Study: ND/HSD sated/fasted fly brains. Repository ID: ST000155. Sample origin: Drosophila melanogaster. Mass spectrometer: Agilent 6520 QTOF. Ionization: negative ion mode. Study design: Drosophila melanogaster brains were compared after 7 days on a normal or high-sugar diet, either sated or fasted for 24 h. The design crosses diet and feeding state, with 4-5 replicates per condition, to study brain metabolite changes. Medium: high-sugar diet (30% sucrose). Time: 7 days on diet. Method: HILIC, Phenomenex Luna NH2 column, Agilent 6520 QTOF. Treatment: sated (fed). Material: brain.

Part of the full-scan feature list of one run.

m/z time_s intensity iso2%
270.880 662 7.5e2 -
210.921 663 1.3e3 -
138.940 669 1.0e3 -
310.898 671 1.2e3 -
234.922 672 8.1e2 -
325.019 672 6.4e2 -
210.918 673 1.3e3 -
156.947 676 9.9e2 -
233.048 676 7.2e2 -
665.213 677 1.7e3 -
173.959 677 1.2e3 -
233.043 677 8.3e2 -
210.921 678 1.0e3 -
188.939 679 1.0e3 -
204.912 680 1.0e3 -
152.934 680 7.4e2 -
254.959 681 1.2e3 -
174.954 682 1.2e3 -
198.962 684 9.0e2 -
227.205 684 6.8e2 -
199.170 689 7.8e2 -
131.046 690 1.9e3 -
274.050 691 8.9e2 -
325.018 692 1.4e3 -
140.012 692 1.0e3 -
214.915 692 7.4e2 -
296.050 692 6.4e2 -
198.893 693 9.6e2 -
137.037 693 7.7e2 -
249.036 694 2.0e3 -
364.888 694 1.3e3 -
274.004 694 1.3e3 -
331.957 694 8.8e2 -
524.297 694 8.0e2 -
287.910 695 9.7e2 -
210.931 697 1.7e3 -
387.919 697 7.2e2 -
312.903 697 6.5e2 -
329.965 698 1.1e3 -
447.875 698 6.5e2 -
171.138 700 1.0e3 -
389.922 700 8.0e2 -
691.974 701 6.6e2 -
134.915 701 6.3e2 -
722.969 703 1.8e3 -
221.997 703 1.2e3 -
709.466 706 9.0e2 -
580.239 706 7.0e2 -
261.057 707 1.1e3 -
212.838 708 1.0e3 -
724.984 709 1.0e3 -
271.156 710 6.6e2 -
1002.926 711 7.6e2 -
983.996 711 6.3e2 -
446.670 712 1.9e3 -
329.924 712 1.8e3 -
330.755 712 1.2e3 -
284.774 712 1.2e3 -
249.035 712 1.1e3 -
434.895 712 7.0e2 -
580.559 712 6.5e2 -
275.936 712 6.4e2 -
379.911 712 6.4e2 -
384.717 713 1.5e3 -
558.593 713 1.4e3 -
311.911 713 1.4e3 -
336.898 713 1.2e3 -
518.605 713 1.1e3 -
520.603 713 9.4e2 -
382.718 713 7.8e2 -
616.550 713 7.6e2 -
210.842 714 2.0e3 -
380.904 714 1.4e3 -
460.645 714 1.1e3 -
578.560 714 1.0e3 -
618.546 714 7.5e2 -
504.628 715 1.9e3 -
208.844 715 1.8e3 -
324.761 715 1.7e3 -
386.714 715 1.5e3 -
186.113 715 1.0e3 -
96.922 715 9.3e2 -
810.393 715 7.1e2 -
500.634 716 1.9e3 -
562.587 716 1.8e3 -
154.879 716 1.3e3 -
506.627 716 1.2e3 -
576.564 716 1.1e3 -
388.711 716 1.0e3 -
564.585 716 1.0e3 -
458.649 716 9.8e2 -
286.769 716 9.4e2 -
618.554 716 8.3e2 -
132.920 716 8.2e2 -
498.636 716 8.2e2 -
796.417 716 8.2e2 -
448.670 716 7.9e2 -
620.545 716 7.8e2 -
574.568 716 7.8e2 -
794.423 716 7.7e2 -
462.643 716 7.4e2 -
440.867 716 7.3e2 -
622.543 716 7.0e2 -
600.201 716 6.7e2 -
556.597 716 6.5e2 -
440.677 717 9.6e2 -
792.425 717 8.6e2 -
248.838 719 1.2e3 -
374.766 719 1.1e3 -
250.836 719 1.1e3 -
252.831 719 7.7e2 -
316.805 720 1.8e3 -
118.969 720 1.6e3 -
314.810 720 1.4e3 -
260.845 720 1.0e3 -
432.722 720 9.8e2 -
250.832 720 9.0e2 -
548.639 720 6.7e2 -
198.892 721 2.0e3 -
200.888 721 1.5e3 -
697.465 721 1.1e3 -
372.770 721 9.4e2 -
298.840 721 8.4e2 -
364.889 721 8.0e2 -
233.921 721 6.9e2 -
282.892 721 6.8e2 -
364.814 722 1.1e3 -
356.799 722 8.9e2 -
198.895 723 1.5e3 -
422.773 723 1.2e3 -
420.778 723 1.1e3 -
404.809 723 9.6e2 -
460.778 723 7.6e2 -
462.766 723 6.7e2 -
240.882 724 1.6e3 -
362.816 724 1.3e3 -
236.063 724 6.8e2 -
238.886 725 1.7e3 -
518.252 725 1.5e3 -
171.027 725 1.3e3 -
230.915 725 1.2e3 -
468.782 725 1.0e3 -
386.850 725 7.8e2 -
306.936 725 7.3e2 -
468.942 725 7.3e2 -
469.026 725 6.5e2 -
181.010 726 1.7e3 -
306.855 726 1.4e3 -
248.893 726 1.4e3 -
280.894 726 1.1e3 -
368.894 726 8.4e2 -
146.982 726 8.1e2 -
292.896 726 7.8e2 -
320.894 726 7.4e2 -
444.974 726 6.5e2 -
254.958 727 1.7e3 -
230.919 727 1.1e3 -
516.788 727 1.0e3 -
346.851 727 9.9e2 -
280.898 727 8.6e2 -
362.895 727 8.1e2 -
310.927 728 1.2e3 -
283.265 728 1.1e3 -
450.817 728 1.1e3 -
697.965 728 9.3e2 -
968.011 728 7.5e2 -
177.986 728 6.8e2 -
574.749 728 6.6e2 -
322.964 728 6.3e2 -
412.819 729 1.3e3 -
238.960 729 8.6e2 -
392.937 729 8.0e2 -
346.927 729 6.4e2 -
176.044 730 1.7e3 -
362.974 730 1.4e3 -
178.981 730 8.6e2 -
285.099 730 8.4e2 -
402.818 730 7.8e2 -
302.864 730 7.4e2 -
386.939 731 1.6e3 -
320.972 731 1.3e3 -
514.793 731 6.9e2 -
410.821 732 1.5e3 -
516.796 732 1.0e3 -
410.897 732 9.8e2 -
340.987 732 9.5e2 -
532.973 732 7.1e2 -
498.814 732 6.5e2 -
217.000 732 6.4e2 -
254.960 733 1.8e3 -
262.936 733 1.6e3 -
434.946 733 1.4e3 -
450.976 733 1.4e3 -
344.853 733 1.3e3 -
238.890 733 1.2e3 -
227.204 733 6.7e2 -
556.784 733 6.5e2 -
450.827 734 1.0e3 -
143.021 734 8.6e2 -
469.027 734 8.2e2 -
